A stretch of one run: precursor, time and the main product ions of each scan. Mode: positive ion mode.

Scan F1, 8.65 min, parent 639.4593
{"mzs": [637.3087, 581.2399, 582.2473, 264.2702, 393.0813, 525.1843, 526.1843, 233.1756, 337.0216, 583.2612, 427.2974, 162.9023, 247.2398, 637.6434, 177.1077, 270.3292, 139.0919, 337.2751, 354.8727, 637.4929, 161.0806, 147.1122],
 "intensities": [100, 63, 30, 13, 13, 12, 12, 10, 9, 7, 7, 6, 6, 6, 6, 6, 6, 6, 6, 5, 5, 5]}

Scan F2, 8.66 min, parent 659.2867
{"mzs": [659.2858, 527.1826, 297.1705, 495.2661, 339.0337, 219.0933, 265.1544, 438.2147, 259.1870, 191.1046, 421.2338, 551.3254, 583.2430, 644.7867, 630.3063, 204.9211, 470.9849, 601.4536, 605.1155, 614.4027, 640.3237, 584.2474],
 "intensities": [100, 21, 18, 16, 14, 14, 14, 14, 13, 13, 12, 12, 12, 12, 12, 11, 11, 11, 11, 11, 11, 11]}

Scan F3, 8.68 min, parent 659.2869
{"mzs": [659.2904, 264.2683, 551.3282, 638.2963, 136.0609, 302.1465, 607.3888, 260.1577, 288.2467, 341.3070, 184.1668, 267.1165, 639.3142, 84.0775, 424.0088, 233.2199, 573.4296, 194.1174, 287.0903, 243.1720, 331.0256, 430.0927],
 "intensities": [100, 28, 22, 20, 19, 17, 17, 16, 15, 15, 14, 14, 14, 14, 14, 13, 13, 13, 13, 13, 12, 12]}

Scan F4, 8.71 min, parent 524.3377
{"mzs": [288.1962, 289.1982, 226.1045, 288.1557, 214.0908, 267.1003, 290.2110, 350.2338, 199.0843, 214.0559, 222.8878, 119.0847, 275.1126, 238.0998, 381.3299, 443.2941, 213.0885, 266.1525, 445.3389, 290.9612, 460.3172, 212.0830],
 "intensities": [100, 23, 10, 10, 9, 9, 9, 8, 8, 8, 8, 8, 7, 7, 7, 7, 7, 7, 6, 6, 6, 6]}

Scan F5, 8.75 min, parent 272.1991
{"mzs": [175.0611, 172.0730, 272.2014, 159.0685, 146.0572, 187.0568, 132.1041, 188.0728, 186.0560, 176.0743, 214.1401, 160.0769, 223.9008, 147.0665, 200.1009, 118.0611, 188.0965, 130.0645, 133.0563, 184.0775, 107.0630, 200.0671],
 "intensities": [100, 44, 35, 34, 23, 22, 21, 21, 20, 19, 16, 16, 15, 15, 14, 14, 13, 13, 13, 12, 12, 12]}

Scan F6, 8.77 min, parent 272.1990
{"mzs": [175.0620, 147.0680, 146.0564, 188.0707, 272.1977, 186.0508, 159.0696, 184.0792, 176.0650, 146.0844, 185.0801, 169.9153, 173.1227, 150.1000, 200.0687, 198.0866, 270.1811, 131.0709, 172.0765, 104.0522, 145.0482, 147.0856],
 "intensities": [100, 39, 38, 35, 33, 24, 22, 21, 21, 19, 16, 15, 14, 13, 13, 13, 12, 11, 11, 11, 11, 11]}

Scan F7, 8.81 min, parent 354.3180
{"mzs": [159.0651, 172.0771, 264.2689, 184.0718, 173.0834, 321.7628, 203.1630, 124.9960, 95.0691, 121.0556, 109.0922, 314.8121, 95.0284, 169.0844, 338.1367, 252.2314, 249.2599, 257.2697, 185.0819, 228.1410, 147.0854, 313.2055],
 "intensities": [100, 92, 79, 60, 57, 49, 46, 44, 42, 40, 38, 36, 36, 33, 32, 32, 27, 27, 26, 26, 25, 23]}

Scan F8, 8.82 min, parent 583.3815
{"mzs": [583.3838, 385.2209, 283.2636, 437.3235, 239.1631, 240.1651, 169.0427, 564.3640, 170.0566, 333.2789, 398.3685, 438.3250, 203.1324, 261.0530, 125.0917, 165.1633, 411.4386, 87.0415, 214.0936, 167.9803, 362.3605, 509.3552],
 "intensities": [100, 83, 61, 57, 53, 30, 18, 17, 15, 15, 15, 15, 14, 14, 14, 14, 13, 13, 13, 13, 13, 13]}

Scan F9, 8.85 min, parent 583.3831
{"mzs": [583.3776, 239.1620, 437.3260, 438.3259, 282.2770, 386.2207, 283.2650, 264.2677, 385.2213, 173.0236, 284.3350, 120.0889, 437.8402, 452.3039, 558.1003, 230.2511, 277.1769, 157.1066, 201.0721, 185.1851, 147.0954, 188.0582],
 "intensities": [100, 34, 32, 25, 21, 15, 14, 13, 12, 12, 12, 11, 11, 11, 10, 10, 10, 10, 10, 10, 10, 9]}

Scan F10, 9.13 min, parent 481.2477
{"mzs": [481.2489, 441.2991, 309.1264, 425.1926, 287.2517, 256.2987, 275.0725, 135.1233, 353.0515, 442.2963, 278.1077, 256.0696, 395.1080, 213.1318, 156.0991, 378.2883, 465.1958, 293.0861, 396.3181, 98.0935, 439.2972, 209.0393],
 "intensities": [100, 22, 13, 11, 8, 8, 8, 7, 7, 7, 7, 6, 6, 5, 5, 5, 5, 5, 5, 5, 5, 5]}

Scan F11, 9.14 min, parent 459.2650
{"mzs": [347.1382, 291.0774, 403.2056, 348.1466, 292.0815, 404.2074, 197.0410, 111.0487, 263.0447, 457.3094, 119.0737, 347.2117, 93.0526, 172.0340, 294.0943, 349.1368, 228.2105, 237.0421, 144.0947, 290.8748, 405.2042, 194.9795],
 "intensities": [100, 89, 48, 33, 30, 26, 21, 18, 16, 16, 15, 15, 14, 13, 13, 13, 12, 12, 12, 12, 12, 12]}

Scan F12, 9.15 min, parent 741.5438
{"mzs": [381.2976, 382.3056, 683.4698, 286.1852, 120.9676, 559.5194, 603.5381, 164.0064, 385.2332, 509.3147, 682.4828, 605.5388, 184.0749, 86.0982, 175.1402, 599.5059, 558.4830, 335.2595, 407.3277, 738.4169, 280.1003, 186.0870],
 "intensities": [100, 46, 23, 21, 20, 18, 17, 16, 15, 15, 15, 15, 14, 13, 13, 13, 12, 12, 12, 12, 11, 11]}

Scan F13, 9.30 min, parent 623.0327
{"mzs": [540.0056, 623.0322, 264.2686, 477.9908, 558.0162, 475.9923, 413.9738, 331.9646, 393.9753, 235.0571, 620.4241, 391.9772, 351.9597, 455.9865, 541.0090, 396.9438, 282.2880, 607.6318, 265.2737, 313.0199, 605.2429, 245.2253],
 "intensities": [100, 88, 52, 32, 32, 25, 21, 15, 15, 13, 13, 13, 12, 12, 12, 12, 12, 12, 11, 11, 11, 11]}

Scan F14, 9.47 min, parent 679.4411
{"mzs": [679.4402, 551.3329, 677.4225, 423.2050, 663.4509, 311.2953, 184.0739, 495.2685, 233.1742, 97.0997, 537.4758, 439.2044, 607.4061, 227.1247, 313.2941, 241.0993, 349.1145, 575.4778, 333.1917, 87.0415, 226.2209, 319.3006],
 "intensities": [100, 30, 24, 22, 22, 20, 19, 17, 16, 16, 16, 15, 15, 14, 14, 14, 13, 13, 13, 13, 13, 13]}

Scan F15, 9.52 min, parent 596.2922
{"mzs": [596.2952, 396.3832, 397.3962, 310.3062, 232.1340, 495.4796, 284.2842, 535.3444, 433.3587, 359.1620, 563.4993, 338.3419, 455.2932, 249.1315, 423.3207, 261.2518, 97.1016, 205.1230, 300.3002, 534.1813, 367.1931, 184.0748],
 "intensities": [100, 21, 15, 12, 12, 11, 11, 11, 10, 10, 10, 9, 9, 9, 9, 9, 9, 9, 9, 9, 9, 9]}

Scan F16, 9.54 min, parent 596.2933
{"mzs": [596.2902, 310.3077, 294.2404, 309.3302, 311.3134, 338.3598, 396.3835, 133.1018, 115.9660, 497.2881, 398.3937, 593.5370, 117.0862, 352.7409, 118.0928, 148.1143, 200.1341, 538.3031, 537.3300, 311.3044, 202.0736, 275.1250],
 "intensities": [100, 40, 20, 16, 14, 13, 13, 12, 12, 12, 12, 12, 11, 11, 11, 11, 10, 10, 10, 10, 10, 10]}

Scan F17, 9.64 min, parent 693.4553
{"mzs": [693.4542, 505.3521, 437.2129, 211.0910, 506.3553, 551.5093, 260.1606, 153.0935, 691.4479, 691.5121, 483.3699, 292.0896, 691.5884, 409.2636, 228.1311, 483.4482, 691.6742, 185.0714, 436.2026, 295.1967, 184.0686, 505.4205],
 "intensities": [100, 16, 15, 12, 11, 10, 8, 6, 5, 5, 4, 4, 4, 4, 4, 4, 3, 3, 3, 3, 3, 3]}

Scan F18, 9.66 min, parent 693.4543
{"mzs": [693.4521, 551.4993, 211.0921, 437.2167, 691.5175, 552.5096, 213.1112, 249.1095, 505.3519, 691.4514, 484.3712, 127.1407, 288.1010, 83.0832, 367.3272, 212.1025, 311.1545, 93.0660, 115.0815, 260.1683, 469.3416, 116.9507],
 "intensities": [100, 24, 21, 20, 16, 15, 13, 13, 11, 10, 10, 9, 9, 9, 9, 9, 9, 8, 8, 8, 8, 8]}

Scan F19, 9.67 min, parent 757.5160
{"mzs": [184.0727, 185.0720, 117.0895, 313.1987, 157.1214, 331.2271, 235.1572, 115.0726, 244.1720, 332.2231, 183.8941, 440.3222, 215.1387, 331.2370, 175.1386, 276.7300, 755.5612, 417.2484, 753.5515, 178.1227, 463.4519, 314.2079],
 "intensities": [100, 15, 11, 10, 8, 8, 7, 7, 7, 7, 7, 7, 7, 7, 6, 6, 6, 6, 6, 6, 6, 6]}

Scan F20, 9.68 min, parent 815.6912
{"mzs": [184.0728, 185.0740, 264.2721, 184.1130, 796.6811, 797.6689, 616.5953, 604.6183, 534.5428, 177.0208, 309.1977, 117.0877, 399.3232, 146.0700, 551.5168, 541.1689, 123.0918, 577.5175, 90.0436, 635.6137, 377.2102, 104.1072],
 "intensities": [100, 12, 12, 9, 6, 6, 5, 5, 5, 5, 5, 5, 5, 4, 4, 4, 4, 4, 4, 4, 4, 4]}

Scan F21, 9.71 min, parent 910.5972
{"mzs": [577.5167, 578.5190, 162.0746, 260.1647, 305.9787, 283.0188, 908.4995, 124.0868, 149.0255, 910.5955, 85.1049, 135.1163, 265.2448, 681.3926, 685.4669, 246.2408, 359.0264, 577.1047, 144.0622, 304.9826, 334.0877, 484.1512],
 "intensities": [100, 85, 42, 40, 29, 28, 27, 22, 21, 21, 20, 20, 20, 18, 18, 18, 18, 18, 17, 17, 17, 17]}

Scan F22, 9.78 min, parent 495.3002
{"mzs": [495.3012, 264.2774, 330.8115, 356.3493, 229.2233, 114.0899, 246.1471, 321.2283, 242.0629, 270.9503, 184.0720, 485.4858, 193.0797, 283.2728, 363.2192, 149.0958, 223.0980, 337.1982, 256.1711, 259.0714, 269.1634, 381.2625],
 "intensities": [100, 15, 13, 13, 12, 11, 11, 10, 9, 9, 9, 9, 9, 9, 9, 9, 8, 8, 8, 8, 8, 8]}

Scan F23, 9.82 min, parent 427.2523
{"mzs": [179.0011, 194.9935, 180.9787, 197.0098, 213.0061, 214.9809, 229.0022, 196.9791, 427.2504, 214.0075, 215.9913, 164.9854, 265.0760, 195.9929, 210.9902, 279.0878, 247.0106, 166.9818, 281.0705, 198.9886, 247.0650, 248.0093],
 "intensities": [100, 69, 52, 49, 46, 43, 41, 38, 31, 27, 25, 24, 20, 16, 15, 15, 15, 14, 13, 13, 13, 13]}

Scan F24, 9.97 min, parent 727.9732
{"mzs": [87.0424, 203.1275, 184.0707, 727.9720, 200.1190, 685.4365, 261.1714, 725.5548, 725.4981, 287.1778, 258.1597, 314.2091, 592.3852, 229.1380, 185.0794, 726.0035, 262.1811, 662.1796, 686.4336, 494.6523, 589.5159, 629.5334],
 "intensities": [100, 61, 52, 46, 40, 33, 32, 31, 30, 29, 25, 25, 22, 21, 21, 20, 18, 18, 18, 17, 17, 17]}

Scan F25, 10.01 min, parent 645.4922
{"mzs": [645.4848, 264.2629, 262.2488, 282.3133, 343.0934, 252.2859, 388.3208, 261.0171, 576.5026, 355.0746, 91.0537, 599.2121, 533.3221, 252.2631, 102.1268, 133.0858, 556.2929, 361.2024, 631.0640, 635.0703, 642.6723, 107.9408],
 "intensities": [100, 36, 33, 26, 18, 18, 18, 17, 16, 15, 15, 15, 14, 14, 14, 14, 13, 13, 13, 13, 13, 13]}

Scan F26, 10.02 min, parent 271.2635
{"mzs": [175.0633, 186.0558, 146.0591, 184.0741, 159.0674, 147.0654, 188.0692, 172.0769, 176.0678, 107.0813, 168.0779, 200.0744, 130.0634, 269.1340, 160.0719, 186.0987, 187.9271, 149.1031, 185.9105, 170.0656, 144.0778, 185.0790],
 "intensities": [100, 47, 39, 38, 33, 30, 27, 25, 25, 19, 19, 17, 16, 15, 14, 14, 14, 14, 13, 13, 13, 13]}

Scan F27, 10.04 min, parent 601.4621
{"mzs": [601.4644, 233.1980, 280.1530, 442.7781, 533.3231, 260.1602, 483.3068, 343.2000, 371.2454, 405.2875, 121.1038, 546.3463, 127.1295, 187.1131, 363.2835, 267.2292, 287.0457, 432.2255, 429.5186, 150.1121, 397.3192, 598.4239],
 "intensities": [100, 17, 16, 16, 15, 15, 14, 14, 13, 13, 13, 13, 13, 13, 13, 12, 12, 12, 12, 12, 12, 12]}

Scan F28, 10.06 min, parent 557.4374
{"mzs": [557.4344, 165.0863, 295.3258, 207.1779, 211.1279, 312.3338, 80.9462, 502.3304, 113.0941, 120.0865, 487.3052, 541.4324, 284.8105, 363.2192, 406.0804, 378.3458, 469.3031, 482.4377, 352.7971, 275.2339, 264.2839, 88.9715],
 "intensities": [100, 11, 9, 9, 9, 9, 8, 8, 8, 8, 8, 8, 8, 8, 8, 7, 7, 7, 7, 7, 7, 7]}

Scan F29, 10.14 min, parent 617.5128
{"mzs": [617.5107, 540.0075, 615.5648, 264.2692, 602.0157, 553.5538, 277.2131, 475.9934, 270.9766, 579.3482, 246.9214, 297.1736, 402.7227, 331.9544, 442.2934, 411.9835, 189.1118, 299.2504, 547.3276, 117.9547, 380.4023, 251.0428],
 "intensities": [100, 94, 89, 85, 74, 64, 62, 60, 54, 54, 52, 52, 51, 50, 47, 46, 44, 44, 44, 43, 43, 42]}

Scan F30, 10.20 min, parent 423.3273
{"mzs": [423.3274, 407.2950, 138.0894, 109.0944, 228.2345, 59.9496, 152.0794, 173.1020, 165.0916, 361.2183, 132.1040, 393.2679, 260.1638, 235.8866, 111.0947, 189.1228, 110.0910, 408.2975, 201.0325, 228.1774, 378.3153, 417.9068],
 "intensities": [100, 19, 11, 7, 7, 7, 6, 6, 6, 6, 6, 6, 6, 6, 5, 5, 5, 5, 5, 5, 5, 5]}

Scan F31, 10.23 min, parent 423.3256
{"mzs": [423.3269, 138.0918, 156.1013, 407.2912, 307.1176, 258.8633, 149.0278, 260.9657, 335.1279, 104.9689, 115.0409, 171.0573, 181.0369, 296.0538, 342.7693, 221.0598, 331.1730, 405.2595, 219.0340, 336.3481, 408.1259, 184.8900],
 "intensities": [100, 13, 11, 10, 8, 7, 6, 6, 6, 6, 6, 5, 5, 5, 5, 5, 5, 5, 5, 5, 5, 5]}

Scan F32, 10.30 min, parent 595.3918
{"mzs": [310.3101, 595.3914, 309.3350, 311.3151, 592.6016, 283.2666, 211.0880, 327.3404, 339.2909, 229.1571, 248.2536, 314.2761, 333.3327, 593.4955, 146.9048, 333.1694, 593.4003, 241.1638, 286.2482, 260.1628, 340.2808, 212.0917],
 "intensities": [100, 79, 34, 33, 31, 25, 24, 23, 21, 20, 19, 18, 17, 16, 16, 15, 15, 15, 15, 15, 15, 14]}

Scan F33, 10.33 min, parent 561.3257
{"mzs": [310.3089, 282.2780, 559.3799, 299.3055, 561.3177, 363.1703, 559.5172, 309.3275, 307.1081, 327.3349, 308.1114, 219.1758, 419.2316, 281.2930, 283.2780, 85.0664, 391.1897, 264.2710, 505.6596, 429.2347, 167.0641, 225.0739],
 "intensities": [100, 90, 40, 29, 25, 25, 20, 20, 15, 15, 13, 13, 13, 11, 8, 8, 8, 8, 8, 7, 7, 7]}

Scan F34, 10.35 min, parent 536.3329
{"mzs": [282.2802, 497.2763, 283.2838, 363.1717, 281.2940, 441.2182, 299.3073, 307.1089, 300.3085, 419.2375, 364.1747, 309.1111, 251.0448, 281.2557, 420.2403, 499.2802, 253.0443, 365.1672, 475.2914, 421.2200, 292.8987, 252.0535],
 "intensities": [100, 40, 37, 33, 20, 19, 17, 16, 14, 13, 10, 10, 9, 8, 8, 7, 6, 6, 6, 6, 6, 5]}

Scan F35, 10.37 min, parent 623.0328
{"mzs": [623.0320, 540.0067, 264.2668, 477.9893, 558.0118, 393.9683, 455.9879, 282.2793, 352.9496, 351.9547, 475.9922, 391.9784, 333.9529, 204.9712, 456.9958, 541.0092, 331.9477, 266.2818, 265.2676, 494.0097, 329.9626, 620.3726],
 "intensities": [100, 66, 47, 41, 38, 30, 22, 21, 19, 18, 16, 15, 14, 14, 13, 13, 13, 13, 12, 12, 12, 11]}

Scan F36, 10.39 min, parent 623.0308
{"mzs": [540.0072, 623.0312, 264.2707, 415.9767, 558.0203, 477.9895, 265.2757, 475.9887, 541.0091, 476.0259, 478.0730, 620.5965, 395.9615, 282.2793, 264.3164, 604.6033, 158.9707, 333.9901, 456.9890, 270.2605, 621.3727, 582.3647],
 "intensities": [100, 95, 65, 65, 38, 35, 34, 31, 26, 19, 17, 17, 16, 16, 15, 15, 14, 13, 13, 13, 13, 13]}

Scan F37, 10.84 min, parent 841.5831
{"mzs": [200.1210, 87.0409, 229.1445, 261.1693, 258.1614, 319.2056, 117.0885, 841.5754, 233.1706, 203.1282, 436.2943, 675.4717, 145.0852, 115.0731, 839.5809, 418.2502, 536.3295, 592.4926, 157.1415, 239.0941, 725.5402, 349.2483],
 "intensities": [100, 43, 42, 36, 30, 30, 28, 27, 20, 19, 18, 18, 18, 17, 17, 17, 17, 17, 16, 15, 14, 14]}

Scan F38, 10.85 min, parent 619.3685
{"mzs": [540.0094, 619.3649, 477.9838, 264.2672, 413.9771, 573.3530, 617.5711, 558.0213, 616.5721, 420.9522, 251.9889, 617.3995, 252.2658, 541.0046, 574.3721, 437.1791, 225.9100, 331.9500, 393.9657, 493.9989, 338.3495, 475.9984],
 "intensities": [100, 72, 44, 38, 36, 31, 30, 27, 26, 24, 23, 21, 21, 21, 21, 20, 20, 20, 20, 20, 20, 19]}

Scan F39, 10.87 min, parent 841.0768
{"mzs": [203.1273, 258.1603, 200.1187, 87.0411, 287.6881, 841.0866, 229.1420, 233.1763, 319.2072, 407.3032, 380.2545, 838.6245, 631.3988, 101.0939, 491.3376, 230.1417, 259.1718, 403.2653, 282.2032, 296.6905, 553.3811, 615.4800],
 "intensities": [100, 43, 41, 41, 39, 39, 37, 36, 31, 28, 28, 26, 24, 21, 21, 21, 20, 20, 19, 19, 19, 19]}

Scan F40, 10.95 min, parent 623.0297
{"mzs": [623.0302, 540.0080, 477.9871, 264.2682, 475.9913, 621.3924, 415.9724, 619.3503, 313.1808, 554.4288, 558.0176, 541.0133, 353.9669, 274.9308, 495.9974, 308.9390, 309.9566, 553.3857, 413.9722, 331.9624, 287.9425, 576.5698],
 "intensities": [100, 66, 46, 38, 38, 33, 31, 29, 29, 28, 27, 26, 25, 22, 21, 21, 20, 20, 19, 18, 17, 17]}

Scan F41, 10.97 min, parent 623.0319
{"mzs": [539.9998, 623.0353, 477.9890, 413.9863, 475.9927, 393.9689, 558.0226, 457.9794, 541.0216, 167.0228, 264.2695, 313.1867, 232.9188, 619.3676, 157.1262, 265.2708, 244.9196, 313.2718, 621.3992, 234.1582, 432.2832, 332.9442],
 "intensities": [100, 96, 79, 38, 34, 32, 31, 31, 31, 29, 28, 27, 24, 24, 23, 23, 22, 22, 22, 22, 22, 21]}

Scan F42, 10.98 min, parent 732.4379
{"mzs": [732.4373, 184.0734, 591.5330, 676.3740, 258.1496, 184.1096, 460.2816, 222.1428, 225.1483, 246.8866, 577.6770, 334.9822, 277.2558, 470.0825, 142.9156, 178.9991, 475.2817, 527.2681, 527.4116, 215.1647, 298.1472, 617.5066],
 "intensities": [100, 65, 19, 18, 17, 13, 11, 11, 11, 11, 10, 10, 10, 10, 10, 10, 10, 10, 10, 9, 9, 9]}

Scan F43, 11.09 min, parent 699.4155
{"mzs": [699.4154, 184.0721, 697.6153, 157.1015, 200.1231, 645.3763, 310.3067, 313.2059, 343.2262, 135.1163, 696.5709, 369.3981, 157.1413, 265.2900, 649.4028, 167.0693, 172.1407, 285.0120, 696.6254, 649.3318, 515.3162, 175.1348],
 "intensities": [100, 48, 12, 11, 11, 10, 10, 10, 10, 9, 9, 9, 9, 9, 9, 9, 9, 9, 9, 8, 8, 8]}

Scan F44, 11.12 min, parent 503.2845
{"mzs": [503.2832, 457.2739, 123.1160, 321.1428, 444.2771, 265.8082, 373.3782, 458.2788, 488.3634, 233.0676, 181.2135, 184.8930, 369.8986, 399.2276, 375.9793, 383.1206, 359.1768, 239.0046, 346.6632, 429.2923, 321.0395, 445.3042],
 "intensities": [100, 21, 16, 14, 14, 13, 12, 12, 12, 12, 11, 11, 11, 11, 10, 10, 10, 10, 10, 10, 9, 9]}

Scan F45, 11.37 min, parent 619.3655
{"mzs": [619.3629, 540.0038, 558.0181, 262.2509, 393.9691, 477.9825, 292.9254, 248.1781, 616.5905, 268.0976, 290.9240, 283.2665, 573.3894, 284.1563, 166.0965, 455.9893, 264.2643, 500.5225, 617.5781, 395.9609, 349.1470, 378.9642],
 "intensities": [100, 41, 37, 30, 29, 27, 18, 18, 17, 17, 17, 16, 16, 16, 15, 15, 15, 15, 15, 14, 14, 14]}

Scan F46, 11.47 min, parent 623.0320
{"mzs": [623.0306, 540.0044, 264.2679, 558.0242, 477.9891, 551.3230, 495.2639, 496.2661, 353.9607, 455.9830, 475.9956, 457.9786, 619.3597, 620.3676, 292.0108, 265.2722, 291.9361, 393.9803, 237.9667, 413.9706, 282.2738, 225.0855],
 "intensities": [100, 92, 65, 38, 36, 34, 33, 32, 29, 23, 22, 22, 21, 19, 18, 18, 17, 17, 17, 16, 16, 15]}

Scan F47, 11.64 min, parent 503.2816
{"mzs": [503.2849, 457.2744, 501.3367, 458.2786, 500.4221, 303.2903, 415.2970, 128.0770, 411.3042, 184.1635, 274.1859, 371.1685, 499.4469, 500.4781, 399.2302, 399.2867, 459.2840, 463.3824, 314.3497, 501.5156, 341.2140, 501.3719],
 "intensities": [100, 20, 18, 15, 14, 13, 13, 12, 12, 12, 12, 12, 12, 11, 11, 10, 10, 9, 9, 9, 9, 9]}

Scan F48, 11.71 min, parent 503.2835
{"mzs": [503.2816, 457.2661, 411.2639, 410.0514, 256.9126, 283.2824, 399.2244, 151.1464, 168.0726, 142.8300, 127.1114, 184.8953, 434.3852, 501.2166, 109.0630, 346.2262, 210.1122, 475.1125, 209.0646, 358.1941, 415.2200, 107.9655],
 "intensities": [100, 23, 14, 14, 12, 12, 12, 11, 11, 11, 10, 10, 10, 10, 9, 9, 9, 9, 9, 9, 8, 8]}

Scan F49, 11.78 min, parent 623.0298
{"mzs": [623.0302, 540.0039, 264.2726, 477.9895, 476.0085, 558.0151, 621.3769, 413.9756, 475.9848, 357.1833, 323.3056, 181.9504, 476.0008, 620.1364, 621.4393, 447.1944, 620.3595, 131.9784, 541.0170, 195.8050, 331.9482, 554.9630],
 "intensities": [100, 92, 66, 63, 59, 46, 42, 37, 37, 36, 35, 35, 35, 34, 34, 33, 33, 31, 29, 28, 28, 28]}

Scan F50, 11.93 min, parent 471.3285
{"mzs": [471.3261, 251.1086, 135.1230, 270.2470, 274.1596, 351.8304, 445.2492, 468.4528, 443.3302, 469.3242, 404.1156, 333.2924, 340.2124, 364.7852, 425.2240],
 "intensities": [100, 19, 18, 15, 15, 15, 14, 13, 13, 12, 10, 9, 7, 7, 6]}

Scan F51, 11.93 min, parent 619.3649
{"mzs": [619.3707, 540.0073, 81.0428, 574.3641, 617.4105, 125.9911, 146.0265, 540.6968, 585.6305, 259.9165, 577.0082, 363.1696, 321.1568, 290.9996, 351.9438, 503.3775, 343.1189, 455.9902, 537.9776, 616.6135, 353.9439, 540.9936],
 "intensities": [100, 51, 23, 21, 21, 20, 19, 19, 19, 18, 18, 18, 17, 17, 16, 16, 16, 16, 15, 15, 15, 15]}

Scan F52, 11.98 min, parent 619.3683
{"mzs": [619.3668, 540.0049, 393.9745, 477.9895, 573.3733, 617.4360, 472.9579, 191.9572, 495.9841, 117.0863, 115.1135, 139.0684, 311.0004, 338.3419, 449.0709, 458.1395, 558.0166, 229.1241, 457.9831, 352.9541, 609.5582, 478.9780],
 "intensities": [100, 46, 24, 23, 21, 19, 16, 16, 15, 15, 14, 14, 14, 14, 14, 14, 14, 14, 14, 13, 13, 13]}

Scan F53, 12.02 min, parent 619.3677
{"mzs": [619.3652, 540.0081, 558.0231, 477.9863, 415.9722, 573.3593, 351.0033, 427.2558, 617.4118, 455.9916, 277.2063, 561.5234, 331.9440, 352.8008, 279.2388, 340.3630, 574.3784, 581.5874, 602.0474, 290.9236, 476.0103, 247.9405],
 "intensities": [100, 65, 53, 50, 48, 47, 37, 37, 35, 35, 33, 33, 32, 32, 31, 30, 30, 30, 30, 29, 29, 28]}

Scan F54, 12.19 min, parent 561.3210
{"mzs": [561.3233, 559.3821, 515.3142, 559.5159, 318.8698, 310.3065, 339.1019, 501.4342, 541.3018, 288.1982, 399.2386, 242.3068, 281.2916, 53.9695, 308.2921, 310.1308, 501.5015, 286.2744, 407.1618, 199.0974, 518.3381, 558.5433],
 "intensities": [100, 79, 55, 44, 21, 19, 18, 18, 17, 16, 16, 15, 15, 14, 14, 13, 12, 12, 12, 12, 12, 12]}

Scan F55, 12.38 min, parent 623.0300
{"mzs": [455.9934, 623.0298, 540.0112, 558.0131, 619.3786, 621.3903, 284.8102, 290.0033, 351.9801, 290.9316, 159.0682, 477.9879, 351.9489, 518.5196, 620.3760, 192.9773, 208.8979, 287.9441, 238.1446, 247.7430, 263.0731, 279.9133],
 "intensities": [100, 73, 68, 61, 42, 37, 35, 35, 32, 31, 31, 31, 29, 29, 28, 28, 28, 28, 27, 27, 27, 26]}

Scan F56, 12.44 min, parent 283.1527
{"mzs": [186.0555, 146.0593, 175.0635, 188.0720, 174.0532, 158.0601, 66.8811, 176.0762, 128.9226, 147.0667, 141.0565, 226.0929, 116.0477, 130.0649, 187.0566, 200.0709, 228.0998, 202.0860, 134.0949, 158.0951, 189.0782, 104.0486],
 "intensities": [100, 27, 26, 15, 15, 15, 11, 10, 9, 9, 9, 9, 8, 8, 7, 7, 7, 7, 6, 6, 6, 6]}

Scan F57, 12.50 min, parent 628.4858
{"mzs": [560.5013, 561.4984, 201.1303, 562.5168, 107.9653, 186.1187, 560.8907, 264.2701, 626.6055, 123.1156, 489.2979, 295.2702, 359.0250, 512.4257, 559.3475, 585.5302, 145.9013, 87.0411, 226.9529, 359.1681, 158.1316, 449.2756],
 "intensities": [100, 31, 20, 17, 14, 14, 14, 13, 13, 12, 12, 12, 12, 12, 12, 12, 11, 11, 11, 11, 10, 10]}

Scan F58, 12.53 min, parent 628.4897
{"mzs": [560.5010, 561.5004, 562.5077, 562.6171, 204.2129, 563.5152, 562.0562, 262.0585, 239.2291, 329.2767, 269.2287, 323.9669, 372.2575, 561.6132, 124.0862, 223.1248, 491.0337, 570.4144, 427.2684, 304.6979, 626.1948, 626.3137],
 "intensities": [100, 60, 12, 11, 10, 9, 8, 7, 6, 6, 6, 6, 6, 6, 5, 5, 5, 5, 5, 5, 5, 5]}

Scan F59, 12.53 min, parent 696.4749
{"mzs": [560.5032, 561.5068, 634.5196, 438.2932, 219.8970, 311.2907, 327.2454, 694.5522, 341.1962, 284.2741, 657.2986, 342.3097, 401.2320, 564.5095, 263.1638, 481.2423, 537.3145, 490.0651, 563.4988, 591.3553, 552.5159, 184.8820],
 "intensities": [100, 17, 9, 8, 7, 7, 7, 7, 7, 7, 7, 7, 7, 7, 7, 6, 6, 6, 6, 6, 6, 5]}

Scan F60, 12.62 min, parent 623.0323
{"mzs": [623.0388, 560.5004, 561.5068, 560.5427, 587.7551, 620.3749, 422.1847, 619.3690, 227.1277, 542.0161, 302.8134, 486.9767, 282.2736, 341.2956, 264.2713, 499.3726, 615.1910, 620.6017, 575.0295, 151.1468, 331.2495, 620.6464],
 "intensities": [100, 39, 29, 22, 21, 21, 20, 20, 19, 19, 17, 16, 16, 16, 15, 15, 15, 15, 15, 14, 14, 14]}

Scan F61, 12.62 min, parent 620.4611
{"mzs": [561.5079, 560.4985, 415.9735, 539.9982, 558.0182, 618.5857, 541.0088, 455.9874, 80.9480, 477.9923, 267.9356, 574.3528, 446.4842, 414.9618, 331.9481, 558.9834, 353.9615, 573.3605, 479.0343, 496.9633, 316.8932, 285.9526],
 "intensities": [100, 77, 40, 40, 40, 40, 38, 34, 30, 30, 29, 29, 28, 25, 25, 25, 24, 23, 23, 23, 22, 21]}

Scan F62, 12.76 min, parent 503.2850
{"mzs": [503.2849, 457.2823, 500.5114, 501.3403, 227.1281, 185.1311, 458.2795, 399.2323, 501.5081, 497.5672, 327.3075, 445.2175, 501.4725, 475.2966, 264.2654, 500.3513, 393.3051, 400.1787, 426.3168, 457.3326, 276.1623, 399.7891],
 "intensities": [100, 30, 20, 19, 14, 12, 11, 11, 10, 10, 10, 9, 9, 9, 9, 9, 8, 8, 8, 7, 6, 6]}

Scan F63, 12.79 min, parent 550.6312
{"mzs": [550.6233, 288.1913, 99.0764, 508.4399, 93.0756, 122.0663, 413.3235, 500.2303, 532.5473, 123.0831, 138.9419, 537.8312, 290.2072, 228.8867, 245.0912, 289.1997, 257.2639, 260.1639, 548.0864, 287.1809, 327.2026, 265.2773],
 "intensities": [100, 15, 14, 12, 12, 12, 12, 12, 12, 12, 11, 10, 10, 9, 9, 9, 9, 9, 8, 8, 8, 8]}

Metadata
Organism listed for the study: Homo sapiens
Acquired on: maXis
Preparation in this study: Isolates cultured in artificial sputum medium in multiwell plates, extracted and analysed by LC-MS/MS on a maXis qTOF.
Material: culture
Medium: artificial sputum medium
Title: CF Strains ASM Media
